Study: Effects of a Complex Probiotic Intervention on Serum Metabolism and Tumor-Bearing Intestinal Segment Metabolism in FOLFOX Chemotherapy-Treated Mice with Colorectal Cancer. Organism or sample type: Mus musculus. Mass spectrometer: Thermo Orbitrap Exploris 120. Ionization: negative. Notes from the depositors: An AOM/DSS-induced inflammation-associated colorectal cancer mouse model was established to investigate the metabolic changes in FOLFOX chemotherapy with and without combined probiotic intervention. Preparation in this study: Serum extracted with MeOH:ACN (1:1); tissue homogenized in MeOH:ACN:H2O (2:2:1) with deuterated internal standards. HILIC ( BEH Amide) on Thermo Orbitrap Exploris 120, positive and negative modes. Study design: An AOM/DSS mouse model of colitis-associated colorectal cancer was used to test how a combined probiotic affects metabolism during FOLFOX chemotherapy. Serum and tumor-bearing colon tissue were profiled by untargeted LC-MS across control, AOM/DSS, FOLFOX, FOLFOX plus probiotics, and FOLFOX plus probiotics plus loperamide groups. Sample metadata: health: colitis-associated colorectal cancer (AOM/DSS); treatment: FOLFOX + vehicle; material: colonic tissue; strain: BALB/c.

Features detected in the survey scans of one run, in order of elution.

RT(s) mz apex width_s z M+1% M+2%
166 167.020 4.1e5 7 - - -
166 209.948 3.9e5 4 - - -
166 203.103 1.6e5 3 - - -
166 308.055 1.4e5 13 - - -
167 403.101 6.7e5 7 - - -
167 226.082 5.7e5 9 1 10 -
167 235.081 3.9e5 3 - - -
167 558.980 3.6e5 3 - - -
167 351.096 3.2e5 4 - - -
167 367.104 2.9e5 3 - - -
167 387.106 2.9e5 6 - - -
167 267.019 1.9e5 3 - - -
167 268.015 1.9e5 11 - - -
167 272.007 1.8e5 2 - - -
167 181.000 1.2e5 15 - - -
167 316.033 4.0e5 7 - - -
167 885.582 3.1e5 4 - - -
167 331.263 2.8e5 82 - - -
167 433.068 2.8e5 7 - - -
167 326.995 2.1e5 5 - - -
167 306.085 2.0e5 4 - - -
167 298.022 1.7e5 5 - - -
167 134.894 1.6e5 11 - - -
167 1084.589 1.3e5 2 - - -
168 937.100 1.5e6 3 2 160 -
168 79.957 1.3e6 4 - - -
168 1062.114 1.3e6 3 2 175 -
168 999.607 1.2e6 3 1 84 33
168 1124.621 1.2e6 3 2 212 -
168 1186.627 9.9e5 3 2 79 -
168 374.035 8.2e5 4 - - -
168 813.084 6.4e5 3 2 97 -
168 1072.603 4.9e5 4 1 82 44
168 1010.095 4.1e5 4 2 65 -
168 338.011 3.6e5 5 - - -
168 83.231 3.3e5 4 - - -
168 948.089 2.6e5 5 2 157 -
168 1073.104 2.5e5 4 2 157 -
168 628.056 2.5e5 4 - - -
168 158.045 2.4e5 9 - - -
168 1080.591 2.2e5 4 2 74 -
168 1197.616 2.2e5 4 - - -
169 185.021 1.2e6 3 - - -
169 125.006 9.4e5 4 - - -
169 125.004 4.2e5 4 - - -
169 955.575 3.2e5 4 1 75 48
169 97.122 3.0e5 4 - - -
169 1143.097 2.4e5 4 - - -
169 503.041 2.1e5 4 - - -
169 111.013 1.6e5 3 - - -
169 749.578 1.5e5 3 - - -
169 97.233 1.2e5 3 - - -
169 304.235 7.1e5 83 1 9 -
169 947.589 5.1e5 4 1 80 35
169 886.080 4.6e5 4 1 42 -
169 885.081 4.3e5 5 - - -
169 1135.110 3.6e5 5 2 74 -
169 1019.081 3.1e5 3 - - -
169 1144.094 2.8e5 4 1 58 -
169 893.068 2.8e5 4 1 71 32
169 1018.082 2.7e5 4 - - -
169 1198.615 2.7e5 4 1 51 -
169 227.128 2.5e5 4 - - -
169 886.581 1.8e5 3 2 110 -
169 822.575 1.6e5 4 - - -
169 956.076 1.5e5 4 2 156 -
169 541.071 1.3e5 3 - - -
169 413.289 1.3e5 66 - - -
169 893.570 1.2e5 3 2 169 -
170 327.232 9.4e5 60 1 25 -
170 1021.084 6.4e5 5 1 38 50
170 181.028 6.0e5 5 - - -
170 293.067 4.5e5 3 - - -
170 1146.097 3.8e5 5 - - -
170 1037.058 3.6e5 5 1 35 50
170 166.028 2.2e5 4 - - -
170 1148.094 2.0e5 5 - - -
170 307.263 1.8e5 58 - - -
170 277.216 1.8e5 63 - - -
170 1162.072 1.7e5 5 - - -
170 291.043 1.7e5 3 - - -
170 1092.576 1.6e5 4 - - -
170 823.574 1.5e5 5 - - -
170 329.248 1.5e5 57 - - -
170 1029.073 1.4e5 5 - - -
170 206.030 1.3e5 10 - - -
170 1155.083 1.3e5 5 - - -
171 242.051 1.2e6 4 1 6 -
171 771.057 1.1e6 4 1 21 34
171 646.045 1.0e6 4 1 18 -
171 331.011 8.7e5 6 1 18 20
171 346.988 7.1e5 6 1 7 14
171 787.030 6.6e5 4 1 20 -
171 364.090 6.2e5 9 1 13 -
171 304.069 6.1e5 4 1 14 -
171 367.103 5.4e5 3 - - -
171 912.044 4.5e5 5 1 34 41
171 187.002 2.7e5 7 - - -
171 897.071 2.6e5 3 - - -
171 427.125 1.4e5 3 - - -
171 958.574 1.3e5 3 1 62 -
171 396.004 1.5e6 5 1 19 28
171 521.033 1.5e6 4 1 12 17
171 411.981 1.1e6 5 1 9 15
171 537.003 1.0e6 5 1 14 28
171 308.097 8.1e5 3 - - -
171 662.016 7.5e5 4 1 15 30
171 227.960 5.2e5 3 - - -
171 809.010 3.7e5 3 1 24 40
171 793.036 2.9e5 3 - - -
171 543.012 2.7e5 5 - - -
171 934.024 2.6e5 3 - - -
171 918.049 1.9e5 3 - - -
171 1059.035 1.8e5 3 - - -
171 88.004 1.7e5 29 - - -
171 1043.062 1.5e5 3 - - -
171 306.251 1.5e5 57 - - -
171 699.968 1.3e5 3 - - -
171 685.991 1.3e5 3 - - -
171 215.032 1.2e5 4 - - -
171 795.031 1.2e5 3 - - -
172 275.031 8.9e5 3 - - -
172 320.061 6.2e5 3 - - -
172 558.980 5.6e5 4 1 18 30
172 260.022 4.7e5 3 - - -
172 274.060 4.3e5 4 - - -
172 291.005 3.8e5 3 - - -
172 543.002 3.5e5 3 1 34 45
172 302.051 3.4e5 3 - - -
172 683.997 3.4e5 4 - - -
172 400.032 3.3e5 3 - - -
172 323.076 3.0e5 4 - - -
172 416.010 3.0e5 3 - - -
172 351.017 2.8e5 3 - - -
172 368.116 2.8e5 5 - - -
172 335.039 2.7e5 3 - - -
172 286.023 2.3e5 3 - - -
172 129.032 2.2e5 3 - - -
172 574.954 2.2e5 4 - - -
172 270.046 2.0e5 3 - - -
172 213.012 1.9e5 3 - - -
172 705.974 1.9e5 3 - - -
172 309.279 1.7e5 64 - - -
172 830.988 1.6e5 4 - - -
172 307.045 1.6e5 5 - - -
172 422.026 1.4e5 3 - - -
172 721.950 1.2e5 3 - - -
173 209.948 7.1e5 4 - - -
173 258.082 6.1e5 4 1 16 -
173 417.999 4.9e5 4 - - -
173 433.973 4.6e5 4 - - -
173 333.986 4.5e5 4 - - -
173 198.074 3.3e5 4 - - -
173 493.983 2.2e5 5 - - -
173 580.970 1.5e5 3 - - -
173 271.967 1.3e5 4 - - -
173 564.996 1.3e5 3 - - -
173 596.943 1.2e5 3 - - -
173 281.995 1.2e6 7 1 6 5
173 266.018 1.1e6 7 1 15 -
173 206.010 5.9e5 8 - - -
173 305.247 5.3e5 94 - - -
173 363.997 4.1e5 5 - - -
173 428.990 3.2e5 5 - - -
173 349.963 2.8e5 5 - - -
173 329.027 2.5e5 5 1 22 -
173 413.014 2.5e5 5 - - -
173 221.983 2.4e5 8 - - -
173 478.007 2.1e5 5 - - -
173 496.957 1.6e5 4 - - -
173 353.005 1.4e5 5 - - -
173 267.145 1.3e5 3 - - -
173 431.965 1.3e5 3 - - -
173 454.029 1.2e5 3 - - -
174 325.088 3.9e5 9 - - -
174 348.021 3.5e5 5 - - -
174 284.970 2.6e5 6 - - -
174 268.993 2.3e5 5 - - -
174 288.119 2.2e5 3 - - -
174 351.114 2.1e5 3 - - -
174 355.980 1.5e5 5 - - -
174 445.999 1.3e5 5 - - -
174 424.007 1.3e5 6 - - -
174 210.980 1.2e5 5 - - -
174 510.993 1.2e5 3 - - -
175 341.082 1.2e6 9 1 13 -
175 262.069 8.4e5 3 1 12 -
175 167.020 8.0e5 7 1 6 -
175 327.062 6.6e5 3 - - -
175 343.036 6.0e5 3 1 19 12
175 322.077 4.4e5 3 - - -
175 224.958 3.9e5 7 - - -
175 139.026 3.4e5 8 - - -
175 387.070 2.5e5 3 - - -
175 267.009 2.5e5 4 - - -
175 350.108 1.8e5 3 - - -
175 403.048 1.7e5 3 - - -
175 163.039 1.6e5 3 - - -
175 306.096 1.4e5 5 - - -
175 490.032 1.4e5 3 - - -
175 452.064 1.3e5 3 - - -
175 302.072 9.9e5 8 1 9 -
175 429.135 6.9e5 4 1 16 -
175 278.043 3.6e5 3 - - -
175 338.055 3.2e5 3 - - -
175 265.043 3.1e5 3 - - -
175 218.022 1.8e5 3 - - -
175 425.039 1.7e5 3 - - -
175 281.017 1.5e5 3 - - -
175 234.975 1.4e5 10 - - -
175 441.015 1.2e5 3 - - -
175 366.972 1.2e5 5 - - -
176 219.977 5.9e5 5 - - -
176 283.028 5.0e5 6 1 20 17
176 299.003 4.5e5 11 - - -
176 359.013 3.6e5 5 1 23 -
176 203.999 3.6e5 5 - - -
176 174.992 2.3e5 8 - - -
176 99.006 1.9e5 8 - - -
176 381.006 1.8e5 5 - - -
176 374.991 1.4e5 5 - - -
176 365.030 1.4e5 5 - - -
176 222.951 1.2e5 5 - - -
176 286.002 1.2e5 4 - - -
177 238.049 6.9e5 3 - - -
177 247.093 5.6e5 3 - - -
177 243.061 1.7e5 3 - - -
177 135.029 1.3e6 8 - - -
177 236.004 1.1e6 8 1 8 -
177 272.044 6.9e5 3 - - -
177 316.087 3.8e5 3 - - -
177 215.128 3.7e5 3 - - -
177 253.030 3.5e5 7 - - -
177 226.996 3.2e5 7 - - -
177 196.058 3.1e5 3 - - -
177 354.045 3.1e5 3 - - -
177 199.072 2.9e5 3 - - -
177 338.070 2.5e5 3 - - -
177 236.051 2.3e5 5 - - -
177 224.067 2.0e5 6 - - -
177 299.072 1.9e5 7 - - -
177 443.114 1.9e5 6 - - -
177 272.061 1.8e5 3 - - -
177 244.129 1.6e5 3 - - -
177 259.041 1.5e5 3 - - -
177 173.093 1.3e5 3 - - -
177 352.055 1.2e5 3 - - -
178 143.991 4.0e5 5 - - -
178 229.082 2.4e5 7 - - -
178 360.105 2.1e5 3 - - -
178 133.014 1.5e5 7 - - -
178 258.109 1.3e5 3 - - -
179 162.939 9.5e5 3 - - -
179 154.036 4.2e5 11 - - -
179 72.993 4.2e5 7 - - -
179 452.021 1.9e5 3 - - -
180 350.868 9.9e5 2 - - -
180 75.008 9.8e5 12 - - -
180 119.034 7.8e5 3 - - -
180 155.020 7.3e5 3 - - -
180 120.048 5.7e5 3 - - -
180 448.845 5.2e5 3 - - -
180 252.892 4.9e5 2 - - -
180 314.979 2.4e5 11 - - -
180 172.957 2.2e5 2 - - -
180 154.947 1.8e5 2 - - -
180 87.008 1.3e6 3 - - -
180 208.072 9.6e5 3 - - -
180 307.122 8.1e5 3 - - -
180 187.072 8.0e5 3 - - -
180 190.035 5.5e5 4 - - -
180 171.077 4.4e5 4 - - -
180 99.008 4.3e5 12 - - -
180 278.087 4.1e5 2 - - -
180 252.065 3.9e5 2 - - -
180 262.092 3.3e5 5 - - -
180 148.040 2.6e5 5 - - -
180 177.040 2.1e5 9 - - -
180 173.056 1.8e5 2 - - -
180 222.134 1.6e5 3 - - -
180 86.024 1.2e5 3 - - -
181 214.048 8.5e5 5 - - -
181 407.985 4.6e5 3 - - -
181 505.962 3.2e5 3 - - -
181 214.011 2.1e5 5 - - -
182 980.739 1.3e6 3 1 40 101
182 550.876 1.1e6 6 1 26 53
182 903.725 8.8e5 3 1 71 58
182 436.905 7.5e5 3 - - -
182 834.768 7.2e5 3 - - -
182 1002.697 6.7e5 3 1 88 -
182 187.001 6.3e5 5 - - -
182 855.731 6.0e5 4 1 62 -
182 336.970 6.0e5 5 - - -
182 738.781 5.8e5 4 - - -
182 806.742 5.7e5 5 - - -
182 338.928 5.6e5 4 - - -
182 532.922 5.4e5 3 - - -
182 1001.702 5.2e5 3 - - -
182 1082.693 5.1e5 3 - - -
182 396.978 4.8e5 7 1 16 29
182 805.748 4.7e5 4 - - -
182 71.875 4.6e5 3 - - -
182 534.881 4.3e5 3 - - -
182 1119.648 3.8e5 3 - - -
182 905.220 3.5e5 3 2 147 -
182 902.729 3.5e5 3 - - -
182 688.304 3.3e5 4 - - -
182 738.286 3.3e5 4 - - -
182 412.955 3.1e5 6 - - -
182 835.271 2.9e5 3 - - -
182 630.899 2.9e5 3 - - -
182 953.213 2.9e5 3 - - -
182 453.893 2.8e5 4 - - -
182 379.224 2.8e5 5 - - -
182 97.978 2.7e5 4 - - -
182 1002.202 2.6e5 3 - - -
182 904.226 2.5e5 3 - - -
182 454.897 2.5e5 5 - - -
182 652.850 2.3e5 4 - - -
182 355.917 2.3e5 3 - - -
182 886.244 2.1e5 4 1 68 -
182 144.973 2.1e5 5 - - -
182 592.931 2.0e5 6 - - -
182 1084.680 2.0e5 3 - - -
182 608.908 1.8e5 4 - - -
182 1005.182 1.7e5 3 - - -
182 401.208 1.6e5 5 - - -
182 132.946 1.6e5 5 - - -
182 240.951 1.6e5 3 - - -
182 834.274 1.6e5 3 - - -
182 534.921 1.5e5 3 - - -
182 171.006 1.5e5 5 - - -
182 410.001 1.5e5 3 - - -
182 730.838 1.5e5 3 - - -
182 496.952 1.4e5 5 - - -
182 554.872 1.4e5 3 - - -
182 637.820 1.3e5 3 - - -
182 789.261 1.3e5 5 - - -
182 72.095 1.2e5 3 - - -
182 736.792 1.4e6 3 - - -
182 604.863 1.3e6 4 1 17 59
182 552.894 1.2e6 3 - - -
182 737.787 1.0e6 4 - - -
182 844.826 9.8e5 3 - - -
182 835.763 9.3e5 3 1 66 27
182 434.946 9.0e5 4 - - -
182 452.899 8.1e5 5 - - -
182 356.939 7.9e5 3 - - -
182 735.796 7.8e5 3 2 47 -
182 1080.707 7.2e5 3 - - -
182 1078.716 6.6e5 3 - - -
182 984.715 6.5e5 4 1 27 -
182 952.713 6.5e5 3 - - -
182 953.708 6.3e5 3 2 58 -
182 854.736 5.7e5 4 - - -
182 1051.684 5.5e5 3 1 85 64
182 494.955 5.2e5 5 - - -
182 690.805 5.2e5 3 - - -
182 737.294 5.0e5 3 - - -
182 1120.642 4.8e5 3 1 79 56
182 1050.689 4.7e5 3 - - -
182 1101.667 3.8e5 3 - - -
182 836.263 3.7e5 3 - - -
182 786.281 3.4e5 3 - - -
182 951.721 3.3e5 3 - - -
182 833.773 3.2e5 3 - - -
182 755.764 3.0e5 4 - - -
182 837.256 2.9e5 3 2 88 -
182 510.932 2.8e5 5 - - -
182 638.812 2.8e5 5 - - -
182 887.734 2.8e5 3 - - -
182 856.232 2.8e5 3 2 134 -
182 853.741 2.8e5 4 - - -
182 412.906 2.6e5 4 - - -
182 1072.648 2.6e5 3 - - -
182 687.310 2.6e5 3 - - -
182 1103.649 2.4e5 4 1 59 -
182 353.207 2.4e5 5 - - -
182 840.753 2.3e5 5 - - -
182 228.063 2.2e5 5 - - -
182 76.313 2.2e5 4 - - -
182 742.776 2.2e5 8 - - -
182 377.208 2.2e5 5 - - -
182 438.902 2.1e5 3 - - -
182 1140.611 2.1e5 3 - - -
182 807.243 2.0e5 4 - - -
182 436.944 1.9e5 3 - - -
182 666.802 1.9e5 3 - - -
182 739.280 1.8e5 3 - - -
182 806.250 1.8e5 3 - - -
182 1152.637 1.6e5 3 1 75 -
182 1101.177 1.5e5 3 - - -
182 907.695 1.5e5 6 - - -
182 665.803 1.5e5 3 - - -
182 381.240 1.4e5 4 - - -
182 1006.172 1.2e5 4 2 113 -
183 788.760 5.2e5 7 1 38 27
183 253.130 5.2e5 3 - - -
183 756.760 4.6e5 5 - - -
